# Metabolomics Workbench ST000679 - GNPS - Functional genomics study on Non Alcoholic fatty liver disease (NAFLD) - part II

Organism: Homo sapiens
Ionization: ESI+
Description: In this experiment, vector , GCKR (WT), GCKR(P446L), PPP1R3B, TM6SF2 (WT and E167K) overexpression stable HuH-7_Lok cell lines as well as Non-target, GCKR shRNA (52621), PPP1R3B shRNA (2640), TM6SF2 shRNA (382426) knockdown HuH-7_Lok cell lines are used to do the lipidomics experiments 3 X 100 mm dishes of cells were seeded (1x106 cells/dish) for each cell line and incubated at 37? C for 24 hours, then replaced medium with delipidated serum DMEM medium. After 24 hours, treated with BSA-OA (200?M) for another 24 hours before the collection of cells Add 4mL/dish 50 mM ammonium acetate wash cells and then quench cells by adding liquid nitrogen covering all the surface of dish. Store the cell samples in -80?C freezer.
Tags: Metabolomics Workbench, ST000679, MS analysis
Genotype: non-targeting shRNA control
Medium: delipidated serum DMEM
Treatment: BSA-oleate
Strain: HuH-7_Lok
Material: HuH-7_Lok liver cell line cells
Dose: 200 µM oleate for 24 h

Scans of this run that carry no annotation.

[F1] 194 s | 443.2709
strong (>30%): 309.2105 323.2266 443.2689
medium (5-30%): 383.2478
weak (<5%): 131.0035 324.2251 324.2523 327.2174 341.2340 341.2539 382.2584 383.2864 383.3094 401.2611

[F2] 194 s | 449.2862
strong (>30%): 59.0627 367.2839 389.2613
medium (5-30%): 104.9919 307.2509 315.2275
weak (<5%): 171.1465 348.2804 366.1791 367.3145 389.2201 389.2991 389.3474 393.0625 405.2616 407.2516 408.2890 408.3175

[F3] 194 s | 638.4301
strong (>30%): 638.4290
medium (5-30%): 59.0622 582.2376
weak (<5%): 339.2912 394.0907 415.3284 523.4770 525.1721 526.1834 581.2154 581.2721 582.2626 585.3639 603.5123 621.3151 621.3554 621.4417 636.3766

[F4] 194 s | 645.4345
strong (>30%): 301.1413 645.4439
medium (5-30%): 177.0913 367.2750 585.3992
weak (<5%): 301.0689 361.1606 367.2941 481.2577 610.4592

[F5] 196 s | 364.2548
strong (>30%): 323.2272 329.2949
medium (5-30%): 255.2608 347.3074 364.2598
weak (<5%): 71.0885 85.1022 149.0274 253.2567 253.2636 255.2742 273.2702 283.2051 327.2926 327.3066 328.2950 329.2242 341.2417

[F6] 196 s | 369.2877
strong (>30%): 369.2903
medium (5-30%): 324.3307
weak (<5%): 88.1103 161.1276 197.1291 214.1560 301.1379 309.1954 309.2537 327.1888 334.2396 351.1975

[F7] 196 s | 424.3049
strong (>30%): 323.2265
medium (5-30%): 237.1499 364.2502 383.2521 383.2867
weak (<5%): 266.1508 297.2628 315.2683 324.2259 341.2339 407.3173

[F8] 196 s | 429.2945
strong (>30%): 429.2959
weak (<5%): 59.0645 130.0806 165.0879 241.0924 295.2058 309.2458 313.2852 328.2095 340.3115 369.2934 388.2065 388.2280 394.3139 411.2995 411.3667 412.3101

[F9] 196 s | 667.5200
strong (>30%): 607.4995 667.5219
medium (5-30%): 309.2133 323.2276
weak (<5%): 147.0630 301.1452 329.2459 383.1758 383.2450 389.3068 563.2474 607.1884 607.2319 607.3910 607.5365 609.4477 649.5094

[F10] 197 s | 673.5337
strong (>30%): 329.2422 613.5060 673.5328
medium (5-30%): 367.2813 532.3988 638.4775
weak (<5%): 301.1416 328.2095 367.3087 389.2588 389.2730 394.3027 468.3662 484.3769 611.5436 615.4993 656.4649 656.5117

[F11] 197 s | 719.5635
strong (>30%): 413.2639 719.5601
medium (5-30%): 184.0724 329.2460 441.2992 601.3865 659.2672 659.2988 675.4913 701.4727 717.3706
weak (<5%): 250.1342 301.1338 429.3068 441.3081 441.3347 601.3578 659.4481

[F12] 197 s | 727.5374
strong (>30%): 667.5211 727.5437
medium (5-30%): 309.2142 323.2274 329.2447 383.2485 443.2699 607.4959 710.5260
weak (<5%): 383.2827 413.2583 421.2943 664.4256 664.4390 668.5168 710.4755 710.5648 725.1412

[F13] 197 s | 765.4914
strong (>30%): 705.4655
medium (5-30%): 347.2267 421.2686 421.2839 481.2061 481.2253 481.2750 487.2362 487.3106 705.5532 707.4678 724.4383 747.5538
weak (<5%): 645.4618 664.4685 705.3002 723.4888 747.5847

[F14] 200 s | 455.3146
strong (>30%): 414.2702 455.3152
medium (5-30%): 413.2677
weak (<5%): 59.0646 69.0460 88.1157 156.1041 177.0675 177.1295 301.1433 302.1443 321.2163 395.1286 395.2525 414.3192 420.3600 437.3809 438.4073

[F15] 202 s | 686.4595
strong (>30%): 279.1588 391.2846 408.2947
medium (5-30%): 149.0224 167.0340 205.0856 686.4672
weak (<5%): 113.1313 136.0407 149.1320 163.1496 217.1945 261.1488 273.2552 279.0960

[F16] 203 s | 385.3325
strong (>30%): 385.3346
medium (5-30%): 59.0608 88.1086 111.0433 129.0564 303.1515 367.3239 368.3827
weak (<5%): 71.0866 81.0645 95.0821 101.0531 101.0638 241.1915 283.1106 289.9482 367.3027 367.3398

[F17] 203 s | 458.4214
strong (>30%): 88.1117 458.4170
medium (5-30%): 315.1845 398.3042 423.3563 423.3761 441.2998 441.3191 441.3420
weak (<5%): 59.0606 88.0746 153.0207 212.2347 335.2680 339.3236 417.2858 423.3232 441.3815

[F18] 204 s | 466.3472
strong (>30%): 59.0626 408.2958 466.3486
weak (<5%): 123.1139 136.0452 149.0219 161.1279 324.2244 349.2488 350.2347 365.2137 365.2328 383.1489 407.2049 425.3475 433.0722 449.2386 449.3935

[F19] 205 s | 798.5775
strong (>30%): 391.2833 408.2934 798.5759
medium (5-30%): 149.0226 167.0331 279.1572
weak (<5%): 113.1319 136.0413 149.1324 261.1509 273.2560 413.2614 739.5114 780.5008

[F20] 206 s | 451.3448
strong (>30%): 350.2444 451.3488
medium (5-30%): 59.0623 349.2427 410.2637 433.2917
weak (<5%): 59.0845 60.0821 61.0894 149.0220 281.1586 368.2660 391.2750 392.2941 393.2858 393.3082 410.2490 431.2595

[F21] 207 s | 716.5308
strong (>30%): 511.4040 716.5287
medium (5-30%): 227.1257 397.2192 415.2163 415.2403 681.4797 681.5087 699.5034
weak (<5%): 171.1000 184.0696 185.0802 325.2880 498.2327 567.4291 656.5188 698.4596 699.5474

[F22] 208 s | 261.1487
strong (>30%): 98.9747 99.9772 158.9953 159.0392 159.9977 226.1824
medium (5-30%): 57.0731 140.9996 142.0394 159.0294 160.0312 202.1079 220.0570 226.1177 244.1175

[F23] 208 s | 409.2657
strong (>30%): 149.0234 150.0255 349.2403 392.2874
medium (5-30%): 136.0397 167.0354 262.1577 280.1602 317.2859 350.2523
weak (<5%): 71.0866 107.0832 113.1318 114.1369 121.0984 168.0375 367.2513 391.3186

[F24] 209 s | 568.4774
strong (>30%): 551.4550 568.4743
medium (5-30%): 327.2119 508.2272 508.2457 533.3618 550.4136
weak (<5%): 133.0861 238.1756 313.2579 414.2604 414.2776 464.2259 506.2592 507.2457 508.2746 533.4139 550.4573

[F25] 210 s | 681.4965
strong (>30%): 681.4954
medium (5-30%): 672.9887
weak (<5%): 133.0846 212.2425 291.1206 291.1989 351.2386 413.2705 546.8727 561.3701 608.3943 621.2080 621.2557 621.3964 664.3251 664.4390 664.4609 672.9486

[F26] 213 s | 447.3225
strong (>30%): 59.0625 387.2593
medium (5-30%): 149.0210 301.1411 364.2127 365.1494 429.0827
weak (<5%): 200.1237 237.1686 365.1224 387.2253 429.0739

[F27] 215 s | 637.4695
strong (>30%): 637.4658
medium (5-30%): 581.2417
weak (<5%): 89.0569 133.0857 177.1109 221.1433 247.1263 341.3556 393.0951 413.2607 449.1413 517.3248 525.1641 577.2216 577.2427 581.2828 628.9415 628.9744

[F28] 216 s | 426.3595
strong (>30%): 409.3354 426.3659
medium (5-30%): 149.1301 233.2327 299.2735 317.2861 391.3318 408.3663
weak (<5%): 95.0838 121.0991 135.1234 145.0984 161.1293 205.1933 283.1788 385.2313 391.3134 408.3872

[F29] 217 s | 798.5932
strong (>30%): 391.2848
medium (5-30%): 149.0224 167.0335 279.1577 780.5210
weak (<5%): 113.1338 184.0741 261.1481 408.3113 408.3275 639.4880 657.5221 781.5474 781.5719

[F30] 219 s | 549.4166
strong (>30%): 549.4162
medium (5-30%): 133.0856 317.1064 489.2538 540.9027
weak (<5%): 89.0600 177.1097 199.1263 204.9779 221.1375 265.1612 341.3430 406.2476 414.7617 490.2401 532.2717 541.4006 547.3343
